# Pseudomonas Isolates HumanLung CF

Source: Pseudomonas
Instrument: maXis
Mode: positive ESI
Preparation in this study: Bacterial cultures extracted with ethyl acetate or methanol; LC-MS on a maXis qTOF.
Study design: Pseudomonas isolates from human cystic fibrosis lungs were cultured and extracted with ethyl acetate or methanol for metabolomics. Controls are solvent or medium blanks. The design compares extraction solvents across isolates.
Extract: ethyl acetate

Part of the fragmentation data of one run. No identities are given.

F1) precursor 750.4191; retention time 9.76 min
|m/z (Th)|relative abundance|
|-----|-----|
|146.9879|4|
|228.9376|5|
|238.2429|4|
|301.1402|5|
|322.0088|4|
|338.3572|5|
|412.2387|5|
|413.2695|18|
|414.2695|8|
|415.2605|4|
|461.2369|5|
|653.3191|5|
|693.3462|7|
|709.3797|100|
|710.3854|37|
|711.3798|51|
|712.3831|15|
|750.4301|4|

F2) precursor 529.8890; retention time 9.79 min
|m/z (Th)|relative abundance|
|-----|-----|
|57.0334|40|
|140.0634|40|
|167.0945|41|
|177.1125|70|
|210.1110|44|
|221.1403|54|
|241.2164|46|
|269.2456|62|
|358.2820|42|
|385.2364|40|
|395.2205|79|
|395.7278|63|
|396.2339|40|
|462.2715|45|
|521.3667|58|
|521.8702|100|
|522.8723|45|
|527.3917|71|

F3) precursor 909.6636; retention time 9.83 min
|m/z (Th)|relative abundance|
|-----|-----|
|137.0979|67|
|339.2797|76|
|430.9074|74|
|453.3223|68|
|552.5164|65|
|568.3526|64|
|570.4375|67|
|631.4673|68|
|653.4761|67|
|717.4624|68|
|720.4394|73|
|735.9999|71|
|737.0313|76|
|751.4703|68|
|776.4656|82|
|851.6388|65|
|905.6776|100|
|906.5784|79|

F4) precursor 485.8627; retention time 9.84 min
|m/z (Th)|relative abundance|
|-----|-----|
|133.0924|47|
|166.0856|53|
|216.9212|59|
|232.1339|49|
|279.1226|57|
|280.7305|47|
|341.2437|48|
|351.2053|100|
|351.6874|53|
|352.1988|50|
|402.3279|48|
|474.7982|55|
|477.3511|83|
|477.8372|57|
|478.8753|47|
|483.2762|54|
|483.3677|79|
|484.2491|82|

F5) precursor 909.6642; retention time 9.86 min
|m/z (Th)|relative abundance|
|-----|-----|
|96.0906|54|
|144.0664|55|
|315.2246|49|
|336.1787|69|
|338.3420|100|
|503.4441|53|
|568.3428|54|
|577.5136|52|
|603.5326|55|
|642.9590|54|
|667.5333|48|
|709.4951|53|
|716.5030|48|
|726.1381|55|
|734.4381|57|
|735.4939|48|
|839.5110|53|
|905.4067|49|

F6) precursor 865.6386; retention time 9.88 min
|m/z (Th)|relative abundance|
|-----|-----|
|133.0878|51|
|167.9808|51|
|360.3306|72|
|492.8439|49|
|506.8028|52|
|510.8429|55|
|511.3461|80|
|525.3922|89|
|526.3911|69|
|577.5350|48|
|691.5532|50|
|722.4810|75|
|734.4642|48|
|736.9988|49|
|746.9281|49|
|760.4750|100|
|844.6483|48|
|861.5562|67|

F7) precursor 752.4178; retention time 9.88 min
|m/z (Th)|relative abundance|
|-----|-----|
|301.1380|7|
|341.0155|4|
|360.3245|6|
|393.2960|5|
|413.2653|46|
|414.2688|15|
|417.3767|5|
|454.2929|4|
|631.4506|5|
|653.3149|6|
|693.3448|4|
|695.3517|9|
|709.3784|100|
|710.3824|48|
|711.3789|58|
|712.3846|22|
|713.3888|9|
|714.3906|5|

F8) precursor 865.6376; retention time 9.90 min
|m/z (Th)|relative abundance|
|-----|-----|
|147.1179|31|
|164.9361|39|
|167.9782|42|
|269.0886|34|
|383.1143|36|
|510.8466|34|
|524.2634|37|
|525.3958|54|
|527.4015|31|
|531.4727|37|
|544.4964|32|
|549.3358|31|
|734.4718|100|
|735.4824|37|
|760.4773|46|
|811.4427|34|
|862.6817|52|
|863.6263|35|

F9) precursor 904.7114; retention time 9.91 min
|m/z (Th)|relative abundance|
|-----|-----|
|47.0254|47|
|131.0731|43|
|184.0722|35|
|221.1410|39|
|310.2001|56|
|338.3237|38|
|341.3609|37|
|414.2848|36|
|549.4990|43|
|590.4792|39|
|735.9781|39|
|738.5093|39|
|760.4810|46|
|772.5393|39|
|861.4684|44|
|902.5460|41|
|902.7347|57|
|904.7090|100|

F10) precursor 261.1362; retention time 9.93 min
|m/z (Th)|relative abundance|
|-----|-----|
|74.8742|55|
|116.9680|49|
|126.9689|55|
|130.0251|58|
|147.0769|51|
|157.8561|54|
|161.1581|50|
|175.0646|100|
|188.0706|82|
|208.0865|45|
|218.1596|55|
|226.0831|52|
|230.7986|55|
|234.7938|43|
|241.1598|46|
|258.0639|54|
|259.0789|93|
|259.1660|75|

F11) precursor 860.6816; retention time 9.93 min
|m/z (Th)|relative abundance|
|-----|-----|
|133.0901|75|
|135.1178|81|
|150.0283|81|
|212.1185|73|
|267.1630|78|
|306.2075|73|
|423.1607|83|
|522.4108|72|
|522.5607|100|
|525.3923|70|
|526.3967|73|
|603.3714|64|
|701.5991|75|
|773.4485|67|
|791.4741|86|
|844.6270|66|
|857.7173|75|
|858.7128|70|

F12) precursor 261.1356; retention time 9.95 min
|m/z (Th)|relative abundance|
|-----|-----|
|105.1458|2|
|140.9832|2|
|146.0603|2|
|146.1926|3|
|175.0642|3|
|178.1040|3|
|203.1733|2|
|221.1529|3|
|225.2313|2|
|230.1220|3|
|234.1175|2|
|236.2504|3|
|256.7200|2|
|258.0991|2|
|259.0808|5|
|259.1551|2|
|259.2127|2|
|261.1317|100|

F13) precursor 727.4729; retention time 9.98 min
|m/z (Th)|relative abundance|
|-----|-----|
|106.9077|16|
|184.0729|73|
|184.1044|25|
|185.0803|18|
|224.0442|19|
|330.2076|19|
|355.2934|16|
|386.2428|18|
|393.2996|100|
|394.2953|28|
|441.2656|15|
|575.5136|17|
|650.5186|18|
|685.4474|23|
|686.4360|18|
|708.4457|16|
|723.6360|18|
|725.8430|16|

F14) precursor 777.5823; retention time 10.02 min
|m/z (Th)|relative abundance|
|-----|-----|
|137.1376|32|
|146.9830|66|
|178.1095|34|
|207.1750|33|
|274.9862|50|
|282.1695|33|
|315.2604|36|
|344.2126|37|
|357.1755|33|
|386.2368|36|
|412.1739|41|
|429.0882|34|
|441.2959|100|
|442.3008|49|
|708.4557|35|
|758.5731|38|
|773.6152|44|
|775.5073|43|

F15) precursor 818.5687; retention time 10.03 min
|m/z (Th)|relative abundance|
|-----|-----|
|111.1167|23|
|133.0864|24|
|189.0813|25|
|299.1426|28|
|315.2286|27|
|413.2717|26|
|432.2678|29|
|446.9565|32|
|560.3081|27|
|575.5112|62|
|576.5115|53|
|691.4649|24|
|815.5103|100|
|815.5643|58|
|816.0595|59|
|816.5208|80|
|816.5632|46|
|816.6401|48|

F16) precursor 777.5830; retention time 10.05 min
|m/z (Th)|relative abundance|
|-----|-----|
|74.0262|18|
|170.0945|19|
|185.0779|24|
|199.9812|21|
|233.1776|22|
|265.1701|18|
|360.3223|18|
|393.4615|19|
|413.2671|22|
|415.2821|20|
|441.2988|100|
|442.3032|64|
|443.3461|22|
|495.8570|20|
|538.1961|19|
|690.9887|22|
|721.4656|25|
|775.5238|22|

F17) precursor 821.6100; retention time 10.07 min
|m/z (Th)|relative abundance|
|-----|-----|
|115.1055|23|
|288.2041|21|
|293.1740|28|
|305.1917|20|
|386.2247|20|
|483.3006|20|
|484.1365|23|
|575.4943|100|
|576.4997|27|
|593.3694|20|
|670.4619|28|
|729.8751|20|
|760.4898|51|
|761.4818|33|
|818.5517|31|
|818.6080|22|
|819.5557|45|
|819.6486|40|

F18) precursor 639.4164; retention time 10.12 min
|m/z (Th)|relative abundance|
|-----|-----|
|158.9858|9|
|184.8858|10|
|200.0994|8|
|216.9361|8|
|255.2336|10|
|265.9711|10|
|283.2621|8|
|287.1383|8|
|301.1408|10|
|352.1692|9|
|393.2840|10|
|399.2530|9|
|417.2836|8|
|548.5299|8|
|586.3145|9|
|605.4021|9|
|637.5620|8|
|639.4091|100|

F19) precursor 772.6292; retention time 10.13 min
|m/z (Th)|relative abundance|
|-----|-----|
|135.0023|80|
|149.1305|83|
|177.1150|64|
|189.0895|66|
|221.1353|74|
|305.2545|64|
|363.0507|66|
|378.3122|77|
|413.2640|94|
|435.2390|70|
|435.3884|67|
|441.2934|93|
|504.2308|66|
|659.3647|67|
|681.4814|80|
|755.5945|66|
|769.4880|96|
|770.5211|100|

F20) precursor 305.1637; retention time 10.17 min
|m/z (Th)|relative abundance|
|-----|-----|
|67.9537|88|
|77.9828|78|
|143.0368|64|
|156.0243|55|
|185.0781|93|
|188.0568|67|
|190.0074|55|
|241.1758|76|
|299.0018|98|
|303.1057|52|
|303.1429|100|
|303.2210|52|
|303.3042|64|

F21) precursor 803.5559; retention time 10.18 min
|m/z (Th)|relative abundance|
|-----|-----|
|170.9994|11|
|177.1682|12|
|233.2237|18|
|299.2025|13|
|302.1516|12|
|375.9401|14|
|413.2669|100|
|414.2733|22|
|417.3125|11|
|493.2336|13|
|563.5013|28|
|586.6814|11|
|734.4696|32|
|734.5388|16|
|735.4868|16|
|737.4973|14|
|799.8217|13|
|803.5630|13|

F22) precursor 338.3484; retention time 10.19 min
|m/z (Th)|relative abundance|
|-----|-----|
|80.9931|24|
|109.0999|28|
|128.1067|27|
|139.1138|27|
|139.1466|26|
|156.1784|24|
|191.1797|24|
|241.2375|27|
|250.9919|26|
|268.2614|27|
|280.3044|28|
|291.8881|23|
|297.2908|31|
|303.3090|54|
|321.3181|100|
|322.3470|25|
|326.1704|24|
|336.1955|23|

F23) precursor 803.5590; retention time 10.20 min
|m/z (Th)|relative abundance|
|-----|-----|
|221.2243|9|
|265.9810|9|
|293.6960|10|
|301.1411|12|
|413.2683|100|
|414.2705|22|
|415.2136|12|
|441.3336|10|
|490.2200|9|
|563.5034|29|
|564.4972|14|
|688.5125|9|
|734.4714|31|
|735.4677|19|
|789.5791|10|
|800.4913|11|
|801.3472|11|
|801.4711|11|

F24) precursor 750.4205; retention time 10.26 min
|m/z (Th)|relative abundance|
|-----|-----|
|653.3137|2|
|693.3439|6|
|694.3492|2|
|709.3813|100|
|710.3834|52|
|711.3804|49|
|712.3826|18|
|713.3862|5|
|750.4107|3|

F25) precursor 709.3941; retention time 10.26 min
|m/z (Th)|relative abundance|
|-----|-----|
|97.0998|29|
|164.0080|97|
|223.0984|29|
|237.2241|29|
|252.0961|32|
|311.2982|30|
|317.2028|30|
|413.2055|38|
|549.4888|88|
|550.4911|38|
|569.3542|32|
|571.4753|39|
|655.5023|29|
|675.4019|34|
|693.3547|39|
|706.4750|29|
|707.1714|100|
|707.4685|42|

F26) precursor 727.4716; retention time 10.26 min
|m/z (Th)|relative abundance|
|-----|-----|
|86.0865|35|
|184.0760|100|
|196.0055|34|
|233.0411|37|
|271.9819|54|
|293.1980|46|
|327.2426|34|
|435.2263|41|
|485.2888|34|
|590.5231|37|
|591.5222|34|
|607.8669|35|
|685.4379|68|
|686.4384|41|
|724.1417|51|
|725.1553|46|
|725.4282|56|
|725.5703|56|

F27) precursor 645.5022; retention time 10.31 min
|m/z (Th)|relative abundance|
|-----|-----|
|202.1450|54|
|273.1346|48|
|309.1916|62|
|347.1829|48|
|365.1460|53|
|420.8879|53|
|441.2783|48|
|443.9197|49|
|504.8246|60|
|558.2651|58|
|586.3330|55|
|603.3957|51|
|632.4423|53|
|636.6927|55|
|642.4050|100|
|643.3352|53|
|643.3727|85|
|643.5897|66|

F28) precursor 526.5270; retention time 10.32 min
|m/z (Th)|relative abundance|
|-----|-----|
|184.1126|21|
|191.1084|28|
|206.8025|24|
|226.9485|29|
|257.2494|26|
|270.2773|48|
|283.2639|100|
|284.2655|45|
|297.2729|29|
|356.2167|23|
|391.8996|21|
|394.9267|24|
|442.7634|24|
|461.8773|21|
|489.7256|23|
|497.3063|24|
|507.5598|21|
|523.5635|21|

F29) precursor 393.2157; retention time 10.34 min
|m/z (Th)|relative abundance|
|-----|-----|
|120.9591|7|
|127.1395|8|
|136.9280|8|
|157.0848|6|
|178.9656|6|
|179.9732|6|
|181.1443|7|
|183.0480|6|
|227.2007|8|
|268.0846|7|
|304.2958|6|
|363.1532|6|
|366.0711|6|
|393.2100|100|

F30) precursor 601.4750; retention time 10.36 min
|m/z (Th)|relative abundance|
|-----|-----|
|183.0615|7|
|243.8995|7|
|265.1756|8|
|266.1922|7|
|305.1713|7|
|309.1782|8|
|389.2540|7|
|488.3625|8|
|534.5883|8|
|536.8542|7|
|537.4860|7|
|540.4979|8|
|598.4705|10|
|599.3152|10|
|599.4091|9|
|599.4521|13|
|599.8669|10|
|601.4664|100|

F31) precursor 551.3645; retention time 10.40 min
|m/z (Th)|relative abundance|
|-----|-----|
|133.0847|64|
|165.1278|64|
|166.1034|99|
|170.0891|62|
|201.0742|64|
|232.1032|62|
|270.9784|68|
|283.1714|100|
|331.1648|65|
|365.2867|74|
|442.3824|65|
|481.2659|81|
|481.5784|86|
|516.2890|61|
|534.5825|64|
|547.4344|74|
|549.3463|61|
|549.4443|90|

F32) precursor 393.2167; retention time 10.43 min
|m/z (Th)|relative abundance|
|-----|-----|
|110.0682|70|
|125.0992|83|
|137.0932|78|
|149.0355|87|
|167.0405|78|
|173.0803|83|
|217.1615|80|
|247.0695|77|
|280.7137|87|
|293.1806|73|
|295.1258|100|
|298.3133|92|
|312.1656|75|
|313.1649|67|
|331.1774|82|
|346.8011|73|
|391.1476|87|
|391.1900|82|

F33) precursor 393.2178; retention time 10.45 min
|m/z (Th)|relative abundance|
|-----|-----|
|111.1040|61|
|124.8789|51|
|135.0067|61|
|149.0234|100|
|158.9680|54|
|170.1514|59|
|228.1608|63|
|342.6929|62|
|346.2714|75|
|349.1878|63|
|354.6524|58|
|364.2151|63|
|379.3380|50|
|391.1279|64|
|391.2124|59|
|391.2499|78|
|391.2775|54|
|391.3719|57|

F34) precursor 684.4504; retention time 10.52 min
|m/z (Th)|relative abundance|
|-----|-----|
|151.1467|70|
|164.0023|63|
|200.1022|69|
|215.0878|82|
|226.9624|76|
|241.0890|72|
|271.1556|87|
|311.3088|65|
|445.1200|84|
|539.5143|79|
|547.4656|100|
|565.7091|65|
|613.4626|68|
|615.7861|77|
|619.3413|83|
|625.2828|75|
|681.5257|80|
|682.4191|65|

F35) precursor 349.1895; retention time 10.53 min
|m/z (Th)|relative abundance|
|-----|-----|
|123.1154|49|
|140.1058|57|
|160.1329|74|
|163.1473|48|
|204.0252|56|
|217.1061|54|
|221.1146|54|
|248.1187|52|
|253.1303|59|
|265.9613|51|
|275.0555|56|
|293.2356|61|
|308.1572|59|
|309.1780|56|
|347.0203|62|
|347.1358|73|
|347.1693|56|
|347.2093|100|

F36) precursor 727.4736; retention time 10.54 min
|m/z (Th)|relative abundance|
|-----|-----|
|163.1143|36|
|226.9518|28|
|321.7124|35|
|383.1459|28|
|449.3786|28|
|459.0087|29|
|614.3206|33|
|637.3264|28|
|685.4340|47|
|686.4308|47|
|705.9495|28|
|723.1824|28|
|723.5155|31|
|724.1475|37|
|724.4725|36|
|724.6600|44|
|725.1404|100|
|725.5172|28|

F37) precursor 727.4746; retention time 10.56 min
|m/z (Th)|relative abundance|
|-----|-----|
|133.0880|28|
|184.0715|73|
|195.1752|27|
|264.1410|27|
|275.2010|29|
|383.2943|33|
|396.9388|28|
|445.2927|26|
|625.4178|27|
|659.9683|28|
|660.8018|28|
|685.4299|39|
|686.4443|49|
|687.4634|28|
|723.4583|32|
|724.1553|66|
|725.1464|100|
|725.4834|67|

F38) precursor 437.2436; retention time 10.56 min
|m/z (Th)|relative abundance|
|-----|-----|
|163.0153|82|
|167.0360|76|
|184.8833|68|
|199.9926|94|
|221.1414|100|
|229.0642|80|
|232.9806|74|
|247.1612|80|
|300.0417|67|
|300.9627|70|
|377.4229|91|
|393.2961|72|
|404.2546|83|
|405.4677|74|
|414.1560|74|
|434.3224|80|
|435.2162|74|
|435.3333|87|

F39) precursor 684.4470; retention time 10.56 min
|m/z (Th)|relative abundance|
|-----|-----|
|157.1273|14|
|223.0689|13|
|288.1776|13|
|348.9730|15|
|372.1089|11|
|408.1927|11|
|448.1356|11|
|546.4399|11|
|546.9610|11|
|549.4793|14|
|615.3375|11|
|638.3069|11|
|650.9263|12|
|667.4679|12|
|679.4681|12|
|682.4953|16|
|682.9373|12|
|684.4392|100|

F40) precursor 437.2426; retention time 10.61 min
|m/z (Th)|relative abundance|
|-----|-----|
|114.1324|13|
|127.1107|11|
|129.9893|9|
|180.0084|9|
|209.0529|10|
|234.8955|8|
|243.1239|8|
|247.0676|9|
|252.8748|9|
|288.2289|10|
|321.1462|8|
|342.8529|9|
|352.6970|9|
|355.2239|10|
|395.2212|8|
|397.0230|10|
|418.9572|9|
|437.2383|100|

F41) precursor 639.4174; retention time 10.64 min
|m/z (Th)|relative abundance|
|-----|-----|
|118.0126|60|
|141.0593|73|
|231.0838|59|
|240.1121|100|
|287.1455|79|
|297.3257|67|
|377.3194|68|
|427.2901|59|
|432.8773|69|
|496.4436|71|
|548.8578|59|
|557.2947|72|
|569.3243|85|
|570.3108|92|
|570.4771|63|
|620.2596|77|
|621.4000|61|
|637.4448|69|

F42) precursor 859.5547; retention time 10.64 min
|m/z (Th)|relative abundance|
|-----|-----|
|132.9919|6|
|226.9531|9|
|246.9768|6|
|247.0487|6|
|266.0386|9|
|303.2008|7|
|402.2177|6|
|439.2970|6|
|441.2963|100|
|442.2991|44|
|443.3057|8|
|456.8343|6|
|471.2356|9|
|480.2496|6|
|759.0357|6|
|788.5275|6|
|856.5889|9|
|859.5460|49|

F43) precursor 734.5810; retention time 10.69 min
|m/z (Th)|relative abundance|
|-----|-----|
|120.9671|18|
|149.1427|14|
|163.1067|13|
|164.0103|74|
|184.0722|100|
|322.3124|14|
|328.8972|14|
|438.2082|13|
|459.2477|19|
|469.9525|13|
|575.5024|64|
|591.5481|15|
|592.5269|13|
|592.5593|14|
|597.4888|21|
|700.9575|14|
|714.8010|14|
|732.5648|26|

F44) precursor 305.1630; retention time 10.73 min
|m/z (Th)|relative abundance|
|-----|-----|
|64.0915|39|
|110.0144|32|
|171.1992|40|
|224.1965|36|
|238.9052|34|
|254.1888|41|
|254.7919|31|
|260.3066|35|
|265.1151|26|
|289.2322|38|
|303.1045|41|
|303.1481|100|
|303.1757|33|

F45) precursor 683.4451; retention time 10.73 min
|m/z (Th)|relative abundance|
|-----|-----|
|215.1375|60|
|226.9578|52|
|264.1732|61|
|265.2480|47|
|271.1492|45|
|322.2087|50|
|376.0902|47|
|409.2786|51|
|442.3065|100|
|478.2838|46|
|481.8893|44|
|495.2656|56|
|561.3590|53|
|597.3171|45|
|606.4308|51|
|635.3389|47|
|681.4120|48|
|681.5283|57|

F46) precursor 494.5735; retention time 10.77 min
|m/z (Th)|relative abundance|
|-----|-----|
|205.0467|24|
|209.1126|24|
|226.9493|100|
|270.3174|32|
|270.8837|23|
|357.2807|24|
|396.2291|28|
|429.2034|23|
|438.2274|26|
|452.4417|23|
|459.2814|26|
|463.2943|28|
|463.8727|25|
|467.2902|30|
|491.2817|34|
|492.2967|38|
|492.3275|42|
|492.8000|40|

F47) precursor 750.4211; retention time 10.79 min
|m/z (Th)|relative abundance|
|-----|-----|
|693.3456|3|
|694.3469|3|
|709.3815|100|
|710.3841|41|
|711.3820|44|
|712.3812|21|
|713.3822|4|
|750.4120|2|

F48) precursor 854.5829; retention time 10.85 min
|m/z (Th)|relative abundance|
|-----|-----|
|127.8627|5|
|186.1267|5|
|198.9793|7|
|226.9514|8|
|247.1977|6|
|265.9642|8|
|271.9947|6|
|315.0126|6|
|427.2718|5|
|441.1988|5|
|441.2975|100|
|446.1065|5|
|469.1625|5|
|475.2157|5|
|479.3671|5|
|721.5021|6|
|782.5488|6|
|854.5944|17|

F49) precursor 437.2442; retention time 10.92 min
|m/z (Th)|relative abundance|
|-----|-----|
|62.9070|67|
|119.0734|71|
|121.0903|100|
|129.9865|80|
|130.8681|69|
|147.9977|71|
|187.0590|69|
|213.0119|75|
|293.1772|75|
|294.2651|66|
|302.2094|71|
|313.2705|69|
|329.8860|90|
|371.1600|69|
|399.4115|72|
|432.2795|67|
|434.2044|71|
|435.2293|98|

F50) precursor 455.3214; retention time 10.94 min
|m/z (Th)|relative abundance|
|-----|-----|
|155.0685|42|
|175.0154|56|
|176.0201|51|
|212.9973|42|
|274.9825|41|
|282.9985|60|
|289.0877|100|
|306.8831|57|
|318.8737|52|
|319.9014|43|
|320.8665|42|
|323.2697|53|
|408.0631|42|
|413.2606|43|
|421.9457|46|
|452.2168|43|
|453.2433|47|
|453.3344|85|

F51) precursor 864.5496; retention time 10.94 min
|m/z (Th)|relative abundance|
|-----|-----|
|147.9758|11|
|177.1147|11|
|196.8083|12|
|261.1221|11|
|270.0109|100|
|288.0170|20|
|294.9377|11|
|302.2128|11|
|315.1457|12|
|370.4079|11|
|441.2890|36|
|442.3023|29|
|443.3139|13|
|444.2634|11|
|609.2847|12|
|760.4859|23|
|860.5392|16|
|861.5646|15|

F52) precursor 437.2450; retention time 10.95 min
|m/z (Th)|relative abundance|
|-----|-----|
|129.9887|71|
|135.0020|93|
|149.0225|77|
|150.0233|82|
|167.0330|77|
|175.1316|68|
|184.8908|73|
|235.1147|80|
|264.0013|66|
|294.0773|62|
|320.8701|86|
|355.8599|100|
|358.8578|89|
|395.3221|77|
|397.2352|84|
|434.1348|66|
|434.2135|62|
|434.2509|71|

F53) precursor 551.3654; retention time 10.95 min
|m/z (Th)|relative abundance|
|-----|-----|
|122.0226|90|
|122.0951|69|
|156.0863|78|
|244.1631|87|
|281.9418|71|
|303.9448|84|
|398.9741|71|
|402.2996|71|
|403.9615|69|
|466.2062|78|
|475.4065|72|
|482.3001|78|
|483.2696|100|
|503.2520|71|
|504.2523|72|
|514.8206|91|
|549.3432|94|
|549.4782|90|

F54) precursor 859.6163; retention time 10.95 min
|m/z (Th)|relative abundance|
|-----|-----|
|156.0040|6|
|266.0388|7|
|270.0123|11|
|283.0052|7|
|315.2156|7|
|331.2244|6|
|345.1762|6|
|371.0056|7|
|371.1742|7|
|441.2966|100|
|442.2973|26|
|442.3865|8|
|541.3527|6|
|576.9131|6|
|791.4664|11|
|793.4789|8|
|857.5579|6|
|857.6167|8|

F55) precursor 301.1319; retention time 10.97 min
|m/z (Th)|relative abundance|
|-----|-----|
|103.0406|51|
|170.0970|58|
|175.0634|47|
|187.8165|64|
|193.1577|55|
|201.7888|51|
|220.9991|70|
|256.2007|56|
|260.7367|47|
|283.1759|68|
|299.1286|70|
|299.1556|100|
|299.2107|62|

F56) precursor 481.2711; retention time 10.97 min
|m/z (Th)|relative abundance|
|-----|-----|
|166.0881|10|
|177.1705|8|
|188.0620|9|
|214.1258|7|
|216.9271|7|
|311.1367|7|
|311.6949|8|
|351.9412|7|
|362.4025|7|
|367.2710|8|
|409.1434|7|
|426.3600|7|
|435.2179|7|
|441.2978|74|
|442.2975|18|
|479.2107|7|
|479.2733|8|
|481.2640|100|

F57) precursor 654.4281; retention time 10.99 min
|m/z (Th)|relative abundance|
|-----|-----|
|148.0680|31|
|161.1330|28|
|192.0753|30|
|210.1070|30|
|212.1273|28|
|226.0922|49|
|226.9505|42|
|231.0937|52|
|240.1121|90|
|242.1258|40|
|277.1151|29|
|380.1798|37|
|391.1780|30|
|413.2890|47|
|455.1757|32|
|489.7965|29|
|651.2264|29|
|652.3973|100|

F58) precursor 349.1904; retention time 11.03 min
|m/z (Th)|relative abundance|
|-----|-----|
|124.1085|58|
|142.1248|52|
|145.1047|56|
|158.9604|51|
|160.1333|100|
|243.9394|51|
|247.9241|52|
|250.9629|45|
|266.9613|55|
|290.2376|45|
|304.3196|47|
|329.8896|47|
|331.0760|52|
|333.2300|45|
|343.9980|55|
|346.9604|53|
|347.1692|89|
|347.2018|46|

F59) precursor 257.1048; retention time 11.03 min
|m/z (Th)|relative abundance|
|-----|-----|
|87.0936|42|
|133.0900|39|
|134.1042|41|
|146.0555|33|
|166.1649|32|
|175.0625|100|
|186.0535|41|
|189.0864|47|
|195.1093|47|
|204.0959|48|
|212.1474|42|
|219.8792|32|
|225.1296|32|
|226.2536|50|
|239.1524|36|
|240.1596|50|
|250.7549|45|
|255.1277|34|

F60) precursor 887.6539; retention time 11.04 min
|m/z (Th)|relative abundance|
|-----|-----|
|171.0063|11|
|226.9543|15|
|265.9728|16|
|270.0064|14|
|280.9874|8|
|329.1708|8|
|369.2524|8|
|418.2916|8|
|447.2125|8|
|455.3108|100|
|456.3127|13|
|457.2704|20|
|463.3194|8|
|547.3553|8|
|734.5750|9|
|750.4869|11|
|884.5994|8|
|885.7208|11|
